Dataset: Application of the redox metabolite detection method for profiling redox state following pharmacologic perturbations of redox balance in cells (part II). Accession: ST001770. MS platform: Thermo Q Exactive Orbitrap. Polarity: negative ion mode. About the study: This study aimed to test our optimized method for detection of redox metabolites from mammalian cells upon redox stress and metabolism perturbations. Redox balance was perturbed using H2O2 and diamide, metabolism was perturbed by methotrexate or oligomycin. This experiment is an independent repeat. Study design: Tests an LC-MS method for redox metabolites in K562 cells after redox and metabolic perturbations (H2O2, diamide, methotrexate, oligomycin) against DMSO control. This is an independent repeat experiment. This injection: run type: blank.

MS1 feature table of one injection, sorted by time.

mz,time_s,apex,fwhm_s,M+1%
114.056,900,1.7e4,13,-
259.920,900,1.5e4,9,-
223.134,902,2.3e4,10,-
93.019,902,2.3e4,15,-
125.061,902,2.0e4,13,-
166.015,902,1.8e4,13,-
281.907,902,1.6e4,26,-
173.046,902,1.6e4,9,-
239.923,902,1.5e4,5,-
213.143,904,2.2e4,85,-
107.934,904,2.0e4,42,-
364.844,904,1.9e4,5,-
336.328,904,1.7e4,7,-
82.030,904,1.6e4,13,-
167.108,904,1.5e4,11,-
330.870,904,1.4e4,18,-
134.986,906,2.7e4,22,-
238.889,906,2.6e4,18,-
116.072,906,2.5e4,90,-
143.035,906,2.1e4,24,-
198.990,906,2.0e4,22,-
426.969,906,1.6e4,15,-
221.182,906,1.5e4,12,-
256.911,908,3.1e4,20,-
177.129,908,2.5e4,83,-
116.035,908,2.0e4,94,-
112.986,908,1.5e4,9,-
309.893,908,1.5e4,4,-
452.810,908,1.5e4,8,-
338.989,908,1.5e4,7,-
272.924,911,1.9e4,20,-
72.993,911,1.7e4,20,-
327.181,911,1.5e4,11,-
198.005,913,2.4e4,31,-
252.944,913,2.1e4,39,-
346.846,915,3.4e4,9,-
114.056,915,2.0e4,15,-
93.019,915,1.9e4,13,-
235.905,915,1.7e4,22,-
329.925,915,1.7e4,10,-
312.915,915,1.7e4,13,-
92.026,915,1.6e4,22,-
276.891,915,1.6e4,8,-
262.153,915,1.5e4,13,-
322.863,915,1.5e4,24,-
157.051,917,2.6e4,55,-
133.985,917,1.8e4,15,-
159.103,917,1.7e4,11,-
123.057,917,1.6e4,9,-
284.268,917,1.6e4,28,-
259.920,917,1.6e4,9,-
100.973,919,1.9e4,35,-
86.025,919,1.9e4,37,-
201.113,919,1.8e4,44,-
227.129,919,1.6e4,22,-
211.134,919,1.4e4,11,-
224.948,921,2.7e4,99,-
194.082,921,2.5e4,33,-
137.987,921,2.3e4,83,-
134.973,921,2.3e4,57,-
117.056,921,1.8e4,22,-
93.001,921,1.8e4,46,-
298.047,921,1.7e4,7,-
232.937,921,1.6e4,11,-
127.040,924,2.5e4,103,-
112.986,924,2.3e4,15,-
300.895,924,1.9e4,11,-
255.901,924,1.9e4,20,-
356.868,924,1.8e4,11,-
100.040,926,2.4e4,92,-
136.962,926,1.7e4,66,-
107.934,926,1.7e4,26,-
149.010,926,1.7e4,13,-
332.897,926,1.6e4,9,-
296.908,926,1.5e4,10,-
174.941,928,2.4e4,35,-
240.946,928,2.1e4,12,-
207.103,928,2.1e4,85,-
74.025,928,1.7e4,24,-
370.862,928,1.6e4,11,-
151.077,928,1.4e4,22,-
143.035,930,2.0e4,20,-
93.019,930,1.9e4,20,-
114.936,930,1.5e4,9,-
355.188,932,2.0e4,21,-
174.975,932,2.0e4,39,-
149.963,932,1.8e4,13,-
304.901,932,1.4e4,11,-
296.883,935,3.3e4,14,-
137.025,935,2.4e4,94,-
416.842,935,1.8e4,4,-
280.898,935,1.6e4,20,-
190.944,935,1.5e4,9,-
362.854,937,2.7e4,7,-
150.002,937,2.0e4,31,-
116.072,937,2.0e4,22,-
232.900,937,1.8e4,9,-
123.057,937,1.7e4,9,-
299.044,937,1.7e4,9,-
114.020,937,1.6e4,28,-
